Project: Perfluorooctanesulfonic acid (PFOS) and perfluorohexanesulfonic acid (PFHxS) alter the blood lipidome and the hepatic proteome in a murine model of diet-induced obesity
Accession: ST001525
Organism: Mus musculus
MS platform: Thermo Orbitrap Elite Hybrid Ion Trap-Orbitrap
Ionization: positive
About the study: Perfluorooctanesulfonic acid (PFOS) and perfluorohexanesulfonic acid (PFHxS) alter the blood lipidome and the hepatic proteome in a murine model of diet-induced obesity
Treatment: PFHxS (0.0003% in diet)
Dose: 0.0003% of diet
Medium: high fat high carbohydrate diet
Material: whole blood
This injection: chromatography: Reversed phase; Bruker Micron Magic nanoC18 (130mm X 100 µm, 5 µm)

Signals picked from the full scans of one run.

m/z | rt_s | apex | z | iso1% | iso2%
851.252 | 260 | 2.1e3 | 1 | 79 | -
1261.328 | 260 | 1.0e3 | - | - | -
527.069 | 260 | 8.6e2 | 1 | 27 | -
541.121 | 263 | 4.5e3 | - | - | -
686.200 | 263 | 1.7e3 | 1 | 48 | -
582.103 | 263 | 7.8e2 | - | - | -
601.088 | 263 | 7.1e2 | - | - | -
468.101 | 265 | 4.4e3 | - | - | -
613.180 | 266 | 1.9e3 | - | - | -
375.095 | 268 | 7.2e2 | - | - | -
1146.326 | 269 | 8.4e2 | - | - | -
760.220 | 269 | 6.6e2 | - | - | -
414.270 | 271 | 7.3e2 | - | - | -
967.718 | 276 | 8.6e2 | - | - | -
430.888 | 287 | 4.5e3 | 1 | 13 | 98
428.891 | 287 | 2.4e3 | - | - | -
434.882 | 287 | 1.8e3 | - | - | -
972.673 | 287 | 1.0e3 | - | - | -
617.781 | 291 | 6.7e2 | - | - | -
371.316 | 294 | 2.0e3 | - | - | -
388.342 | 294 | 6.5e2 | - | - | -
652.146 | 297 | 7.2e2 | 1 | 66 | -
465.143 | 301 | 8.8e2 | - | - | -
614.179 | 301 | 7.0e2 | - | - | -
470.099 | 303 | 9.3e2 | - | - | -
596.133 | 303 | 7.2e2 | - | - | -
522.113 | 306 | 8.2e2 | - | - | -
622.736 | 307 | 1.2e3 | - | - | -
977.629 | 307 | 1.0e3 | - | - | -
523.133 | 312 | 1.2e3 | - | - | -
419.316 | 312 | 7.6e2 | - | - | -
759.222 | 312 | 7.4e2 | - | - | -
616.140 | 312 | 7.1e2 | - | - | -
428.891 | 314 | 1.6e3 | - | - | -
393.298 | 314 | 1.6e3 | - | - | -
542.120 | 314 | 1.5e3 | - | - | -
543.118 | 314 | 1.3e3 | - | - | -
601.088 | 316 | 8.7e2 | - | - | -
644.718 | 323 | 4.2e3 | - | - | -
742.685 | 323 | 1.7e3 | - | - | -
638.701 | 323 | 1.1e3 | - | - | -
758.650 | 323 | 1.1e3 | - | - | -
646.714 | 323 | 1.0e3 | - | - | -
878.600 | 323 | 8.1e2 | - | - | -
1004.566 | 323 | 7.8e2 | - | - | -
671.674 | 342 | 6.7e2 | - | - | -
645.715 | 343 | 6.6e2 | - | - | -
1004.566 | 348 | 9.4e2 | - | - | -
652.145 | 348 | 8.3e2 | 1 | 44 | -
886.613 | 348 | 6.8e2 | - | - | -
884.617 | 349 | 1.1e3 | - | - | -
715.639 | 349 | 8.1e2 | - | - | -
998.550 | 351 | 8.3e2 | - | - | -
922.564 | 351 | 8.2e2 | - | - | -
878.600 | 351 | 7.1e2 | - | - | -
1124.516 | 353 | 8.5e2 | - | - | -
745.648 | 354 | 6.7e2 | - | - | -
661.681 | 354 | 6.6e2 | 1 | 49 | -
658.672 | 356 | 9.4e2 | - | - | -
430.888 | 359 | 4.4e3 | - | - | -
428.891 | 359 | 2.0e3 | - | - | -
434.882 | 359 | 1.7e3 | - | - | -
685.673 | 359 | 1.1e3 | - | - | -
626.687 | 359 | 7.6e2 | 2 | 60 | -
817.579 | 359 | 7.2e2 | - | - | -
614.708 | 360 | 1.1e3 | - | - | -
950.562 | 360 | 8.4e2 | - | - | -
644.673 | 360 | 7.9e2 | - | - | -
900.582 | 362 | 7.7e2 | - | - | -
667.697 | 362 | 7.1e2 | - | - | -
639.698 | 362 | 6.7e2 | - | - | -
647.681 | 363 | 9.7e2 | - | - | -
596.133 | 363 | 9.0e2 | - | - | -
393.298 | 365 | 1.9e3 | - | - | -
414.270 | 365 | 1.0e3 | - | - | -
906.599 | 365 | 8.2e2 | - | - | -
637.688 | 365 | 7.0e2 | - | - | -
548.727 | 370 | 9.5e2 | - | - | -
595.735 | 370 | 9.5e2 | - | - | -
693.656 | 370 | 9.0e2 | - | - | -
696.664 | 370 | 8.5e2 | - | - | -
944.546 | 370 | 8.2e2 | - | - | -
617.716 | 370 | 7.4e2 | - | - | -
447.123 | 371 | 2.0e3 | - | - | -
788.625 | 371 | 6.9e2 | - | - | -
465.144 | 371 | 6.9e2 | - | - | -
356.073 | 373 | 1.8e3 | - | - | -
862.544 | 373 | 1.0e3 | - | - | -
766.662 | 373 | 8.0e2 | - | - | -
1064.495 | 373 | 7.9e2 | - | - | -
928.581 | 374 | 7.6e2 | - | - | -
758.650 | 376 | 1.0e3 | - | - | -
576.715 | 376 | 1.0e3 | - | - | -
994.527 | 376 | 7.3e2 | - | - | -
786.649 | 378 | 1.7e3 | - | - | -
622.190 | 378 | 7.1e2 | - | - | -
392.288 | 378 | 6.9e2 | - | - | -
868.560 | 379 | 1.7e3 | - | - | -
824.596 | 379 | 1.4e3 | - | - | -
636.690 | 379 | 1.2e3 | - | - | -
982.584 | 379 | 1.1e3 | - | - | -
628.707 | 379 | 1.0e3 | - | - | -
674.683 | 379 | 9.7e2 | - | - | -
966.528 | 379 | 8.9e2 | - | - | -
988.510 | 379 | 8.2e2 | - | - | -
810.608 | 379 | 6.9e2 | - | - | -
625.698 | 381 | 1.3e3 | - | - | -
577.713 | 381 | 7.6e2 | - | - | -
759.223 | 381 | 6.7e2 | - | - | -
743.193 | 381 | 6.5e2 | - | - | -
815.214 | 381 | 6.5e2 | - | - | -
633.682 | 382 | 7.8e2 | - | - | -
690.677 | 382 | 7.5e2 | - | - | -
486.776 | 382 | 6.7e2 | - | - | -
764.667 | 384 | 2.6e3 | - | - | -
587.706 | 384 | 1.1e3 | - | - | -
802.614 | 384 | 1.1e3 | - | - | -
650.689 | 384 | 6.7e2 | - | - | -
562.715 | 385 | 2.0e3 | - | - | -
579.724 | 385 | 8.6e2 | - | - | -
668.676 | 385 | 7.7e2 | - | - | -
710.664 | 387 | 1.6e3 | - | - | -
687.200 | 387 | 7.9e2 | - | - | -
808.631 | 388 | 1.4e3 | - | - | -
557.741 | 388 | 9.5e2 | - | - | -
766.663 | 390 | 7.0e2 | - | - | -
874.576 | 391 | 1.8e3 | - | - | -
660.683 | 391 | 1.4e3 | - | - | -
846.578 | 391 | 1.3e3 | - | - | -
565.724 | 391 | 1.1e3 | - | - | -
445.775 | 391 | 9.7e2 | - | - | -
690.658 | 393 | 7.4e2 | - | - | -
655.664 | 393 | 6.5e2 | 1 | 61 | -
518.751 | 393 | 6.5e2 | - | - | -
524.768 | 394 | 3.7e3 | - | - | -
704.646 | 394 | 2.4e3 | - | - | -
404.819 | 394 | 1.7e3 | - | - | -
540.734 | 394 | 1.7e3 | - | - | -
420.784 | 394 | 8.3e2 | - | - | -
788.644 | 394 | 6.9e2 | - | - | -
568.732 | 396 | 2.2e3 | - | - | -
584.697 | 398 | 2.6e3 | - | - | -
732.646 | 398 | 1.4e3 | - | - | -
780.632 | 398 | 9.3e2 | - | - | -
840.563 | 398 | 7.1e2 | - | - | -
682.665 | 399 | 1.5e3 | - | - | -
830.613 | 399 | 1.1e3 | - | - | -
516.740 | 401 | 1.1e3 | - | - | -
706.642 | 401 | 7.4e2 | - | - | -
628.706 | 401 | 7.3e2 | - | - | -
861.543 | 401 | 7.0e2 | - | - | -
356.073 | 404 | 1.7e3 | - | - | -
505.749 | 404 | 9.2e2 | - | - | -
666.699 | 407 | 2.3e3 | - | - | -
856.647 | 407 | 6.7e2 | - | - | -
922.563 | 416 | 6.8e2 | - | - | -
393.298 | 420 | 1.4e3 | - | - | -
817.623 | 423 | 9.4e2 | - | - | -
430.888 | 425 | 8.9e3 | 1 | 11 | 84
428.891 | 425 | 5.0e3 | - | - | -
434.882 | 425 | 3.1e3 | - | - | -
546.750 | 425 | 2.7e3 | - | - | -
454.867 | 425 | 1.9e3 | - | - | -
577.680 | 425 | 1.1e3 | - | - | -
450.873 | 425 | 9.3e2 | - | - | -
607.210 | 426 | 6.8e2 | - | - | -
590.714 | 430 | 3.0e3 | - | - | -
669.675 | 430 | 1.4e3 | - | - | -
452.870 | 431 | 2.0e3 | - | - | -
668.695 | 431 | 7.4e2 | - | - | -
928.581 | 431 | 6.6e2 | - | - | -
719.611 | 434 | 9.6e2 | - | - | -
728.625 | 436 | 7.0e2 | - | - | -
726.628 | 437 | 2.5e3 | - | - | -
852.595 | 437 | 8.9e2 | - | - | -
811.607 | 439 | 1.1e3 | - | - | -
695.650 | 442 | 6.5e2 | - | - | -
688.681 | 447 | 2.0e3 | - | - | -
862.544 | 447 | 6.6e2 | - | - | -
430.888 | 455 | 6.5e3 | - | - | -
432.885 | 455 | 5.5e3 | - | - | -
434.882 | 455 | 2.4e3 | - | - | -
452.870 | 455 | 2.0e3 | - | - | -
454.867 | 455 | 1.2e3 | - | - | -
450.873 | 455 | 6.9e2 | - | - | -
592.710 | 456 | 6.9e2 | - | - | -
566.828 | 461 | 8.5e2 | - | - | -
420.784 | 461 | 6.7e2 | - | - | -
720.672 | 465 | 8.8e2 | - | - | -
572.784 | 468 | 7.5e2 | - | - | -
356.074 | 486 | 1.7e3 | - | - | -
838.777 | 486 | 6.5e2 | - | - | -
805.711 | 490 | 9.6e2 | - | - | -
726.689 | 491 | 9.9e2 | - | - | -
584.758 | 498 | 1.1e3 | - | - | -
432.885 | 500 | 5.7e3 | - | - | -
430.888 | 500 | 5.4e3 | - | - | -
428.891 | 500 | 3.9e3 | - | - | -
434.882 | 500 | 2.4e3 | - | - | -
452.870 | 500 | 2.1e3 | - | - | -
447.123 | 500 | 1.9e3 | - | - | -
675.692 | 500 | 1.4e3 | - | - | -
454.867 | 500 | 1.4e3 | - | - | -
856.708 | 500 | 9.1e2 | - | - | -
811.667 | 500 | 7.2e2 | - | - | -
663.718 | 503 | 1.2e3 | - | - | -
565.072 | 506 | 7.2e2 | - | - | -
844.735 | 507 | 6.9e2 | - | - | -
703.716 | 507 | 6.7e2 | - | - | -
754.713 | 509 | 8.4e2 | - | - | -
766.778 | 509 | 6.9e2 | - | - | -
448.783 | 512 | 1.9e3 | - | - | -
476.842 | 512 | 8.5e2 | - | - | -
596.132 | 513 | 7.2e2 | - | - | -
941.687 | 513 | 6.7e2 | - | - | -
358.070 | 513 | 6.7e2 | - | - | -
452.870 | 515 | 2.0e3 | - | - | -
652.146 | 515 | 6.6e2 | - | - | -
432.885 | 516 | 4.1e3 | - | - | -
748.696 | 516 | 6.9e2 | - | - | -
533.761 | 518 | 1.1e3 | - | - | -
430.888 | 523 | 6.0e3 | - | - | -
428.891 | 523 | 2.5e3 | - | - | -
434.882 | 523 | 2.1e3 | - | - | -
454.867 | 523 | 1.6e3 | - | - | -
450.873 | 523 | 8.3e2 | - | - | -
442.827 | 526 | 8.4e2 | - | - | -
715.781 | 526 | 7.6e2 | - | - | -
793.737 | 527 | 9.9e2 | - | - | -
669.735 | 529 | 1.2e3 | - | - | -
507.101 | 529 | 7.0e2 | - | - | -
475.004 | 529 | 6.5e2 | - | - | -
929.712 | 533 | 8.3e2 | - | - | -
709.764 | 540 | 6.6e2 | - | - | -
426.801 | 543 | 1.2e3 | - | - | -
618.774 | 543 | 8.0e2 | - | - | -
890.688 | 543 | 7.0e2 | - | - | -
726.689 | 544 | 6.6e2 | - | - | -
758.222 | 545 | 8.2e2 | 1 | 66 | -
657.762 | 547 | 1.0e3 | - | - | -
742.740 | 547 | 6.9e2 | - | - | -
618.738 | 548 | 1.1e3 | - | - | -
720.733 | 548 | 9.7e2 | - | - | -
799.694 | 548 | 9.3e2 | - | - | -
935.729 | 548 | 7.8e2 | - | - | -
799.754 | 550 | 1.1e3 | - | - | -
442.827 | 551 | 8.4e2 | - | - | -
721.738 | 551 | 7.3e2 | - | - | -
929.772 | 553 | 9.5e2 | - | - | -
793.797 | 556 | 1.4e3 | - | - | -
748.757 | 556 | 9.0e2 | - | - | -
578.741 | 558 | 1.3e3 | - | - | -
844.734 | 558 | 1.2e3 | - | - | -
736.783 | 558 | 7.5e2 | - | - | -
527.744 | 559 | 1.4e3 | - | - | -
738.723 | 559 | 6.6e2 | - | - | -
606.765 | 559 | 6.6e2 | - | - | -
452.870 | 561 | 1.2e3 | - | - | -
742.800 | 561 | 8.7e2 | - | - | -
851.756 | 561 | 6.9e2 | - | - | -
430.888 | 562 | 4.7e3 | - | - | -
432.885 | 562 | 3.1e3 | - | - | -
428.891 | 562 | 2.0e3 | - | - | -
434.882 | 562 | 1.5e3 | - | - | -
714.776 | 562 | 1.3e3 | - | - | -
572.785 | 562 | 9.9e2 | - | - | -
454.867 | 562 | 9.3e2 | - | - | -
500.804 | 562 | 7.3e2 | - | - | -
553.719 | 562 | 7.1e2 | - | - | -
452.881 | 565 | 1.6e3 | - | - | -
527.804 | 565 | 1.0e3 | - | - | -
844.795 | 567 | 1.2e3 | - | - | -
651.806 | 567 | 1.2e3 | - | - | -
578.801 | 567 | 1.1e3 | 1 | 60 | -
980.770 | 567 | 6.6e2 | - | - | -
572.845 | 568 | 1.5e3 | - | - | -
708.820 | 568 | 1.3e3 | - | - | -
663.779 | 568 | 1.3e3 | - | - | -
702.803 | 568 | 1.2e3 | - | - | -
566.828 | 568 | 1.2e3 | - | - | -
850.751 | 568 | 9.5e2 | - | - | -
430.853 | 568 | 7.0e2 | - | - | -
923.816 | 568 | 6.8e2 | - | - | -
652.146 | 568 | 6.7e2 | - | - | -
657.823 | 570 | 1.4e3 | 1 | 48 | -
708.759 | 570 | 1.3e3 | - | - | -
436.870 | 570 | 8.6e2 | - | - | -
878.775 | 571 | 6.7e2 | - | - | -
787.780 | 575 | 1.3e3 | - | - | -
838.778 | 575 | 1.2e3 | - | - | -
714.716 | 575 | 9.4e2 | - | - | -
442.766 | 575 | 9.3e2 | - | - | -
923.756 | 575 | 8.5e2 | - | - | -
476.842 | 575 | 8.2e2 | - | - | -
838.838 | 575 | 7.0e2 | - | - | -
365.105 | 576 | 2.2e3 | - | - | -
612.782 | 576 | 1.0e3 | - | - | -
476.807 | 576 | 8.6e2 | - | - | -
974.753 | 576 | 6.9e2 | - | - | -
521.848 | 578 | 1.1e3 | - | - | -
651.866 | 578 | 7.3e2 | - | - | -
606.825 | 578 | 6.8e2 | - | - | -
781.824 | 582 | 7.0e2 | - | - | -
360.032 | 582 | 6.5e2 | - | - | -
606.825 | 599 | 6.6e2 | - | - | -
447.123 | 601 | 2.0e3 | - | - | -
560.872 | 604 | 9.5e2 | - | - | -
781.824 | 606 | 7.1e2 | - | - | -
815.214 | 609 | 7.4e2 | - | - | -
566.889 | 612 | 6.8e2 | - | - | -
714.777 | 618 | 6.8e2 | - | - | -
356.073 | 626 | 2.6e3 | 1 | 37 | -
430.888 | 629 | 1.0e4 | - | - | -
432.885 | 629 | 8.7e3 | - | - | -
428.891 | 629 | 5.1e3 | - | - | -
452.870 | 629 | 4.0e3 | - | - | -
454.867 | 629 | 3.4e3 | - | - | -
434.882 | 629 | 2.9e3 | - | - | -
371.316 | 629 | 8.1e2 | - | - | -
614.179 | 632 | 8.0e2 | - | - | -
375.095 | 632 | 6.5e2 | - | - | -
430.888 | 641 | 5.2e3 | - | - | -
432.885 | 641 | 4.1e3 | 1 | 11 | 38
428.891 | 641 | 2.4e3 | - | - | -
452.870 | 641 | 2.1e3 | - | - | -
454.867 | 641 | 1.4e3 | - | - | -
395.080 | 641 | 7.3e2 | - | - | -
418.033 | 646 | 7.8e2 | - | - | -
369.122 | 649 | 7.1e2 | - | - | -
544.118 | 651 | 6.6e2 | - | - | -
838.839 | 659 | 6.6e2 | - | - | -
687.201 | 664 | 9.7e2 | - | - | -
607.210 | 670 | 8.5e2 | - | - | -
360.032 | 675 | 7.9e2 | - | - | -
469.081 | 675 | 6.7e2 | - | - | -
394.083 | 677 | 1.0e3 | - | - | -
651.866 | 678 | 7.3e2 | - | - | -
689.158 | 679 | 9.6e2 | - | - | -
815.214 | 679 | 8.0e2 | 1 | 59 | -
449.121 | 679 | 7.2e2 | - | - | -
832.821 | 679 | 6.6e2 | - | - | -
781.824 | 682 | 7.1e2 | - | - | -
645.849 | 685 | 1.2e3 | - | - | -
838.778 | 685 | 8.1e2 | - | - | -
476.842 | 685 | 6.6e2 | - | - | -
507.084 | 688 | 1.2e3 | - | - | -
430.888 | 695 | 6.2e3 | 1 | 9 | 85
428.891 | 695 | 3.2e3 | - | - | -
434.882 | 695 | 2.5e3 | - | - | -
452.870 | 695 | 2.2e3 | - | - | -
454.867 | 695 | 1.7e3 | - | - | -
450.873 | 695 | 1.6e3 | - | - | -
527.069 | 696 | 1.1e3 | - | - | -
357.049 | 696 | 1.1e3 | - | - | -
393.083 | 698 | 3.0e3 | - | - | -
616.140 | 698 | 1.0e3 | - | - | -
400.985 | 699 | 1.4e3 | - | - | -
418.995 | 699 | 1.0e3 | - | - | -
617.137 | 699 | 8.2e2 | - | - | -
350.987 | 699 | 7.8e2 | - | - | -
476.199 | 699 | 6.8e2 | - | - | -
743.193 | 701 | 7.1e2 | - | - | -
449.114 | 705 | 1.9e3 | - | - | -
441.298 | 705 | 1.2e3 | - | - | -
565.071 | 705 | 1.0e3 | - | - | -
522.113 | 706 | 9.1e2 | - | - | -
419.316 | 711 | 6.6e2 | - | - | -
515.891 | 713 | 7.8e2 | - | - | -
414.902 | 714 | 6.9e2 | - | - | -
760.220 | 728 | 8.8e2 | - | - | -
652.146 | 728 | 8.4e2 | - | - | -
391.284 | 736 | 1.1e3 | - | - | -
431.092 | 741 | 1.3e3 | - | - | -
392.288 | 743 | 6.6e2 | - | - | -
371.316 | 748 | 9.3e2 | - | - | -
414.902 | 752 | 6.9e2 | - | - | -
447.123 | 754 | 2.5e3 | - | - | -
601.087 | 754 | 1.1e3 | - | - | -
624.236 | 754 | 7.6e2 | - | - | -
425.287 | 755 | 1.1e3 | - | - | -
759.222 | 755 | 1.1e3 | - | - | -
465.143 | 759 | 1.1e3 | - | - | -
832.822 | 762 | 8.3e2 | - | - | -
566.888 | 764 | 9.4e2 | - | - | -
469.329 | 764 | 6.6e2 | - | - | -
654.125 | 771 | 6.8e2 | - | - | -
596.132 | 773 | 1.0e3 | - | - | -
614.179 | 773 | 8.3e2 | - | - | -
418.033 | 773 | 7.5e2 | - | - | -
432.885 | 777 | 4.4e3 | - | - | -
454.867 | 777 | 1.2e3 | - | - | -
434.883 | 778 | 1.8e3 | - | - | -
917.799 | 780 | 7.0e2 | - | - | -
450.873 | 780 | 6.7e2 | - | - | -
540.159 | 787 | 8.6e2 | - | - | -
787.780 | 794 | 6.6e2 | - | - | -
395.062 | 799 | 8.2e2 | - | - | -
360.032 | 810 | 6.9e2 | - | - | -
527.069 | 812 | 7.9e2 | - | - | -
430.888 | 815 | 4.9e3 | - | - | -
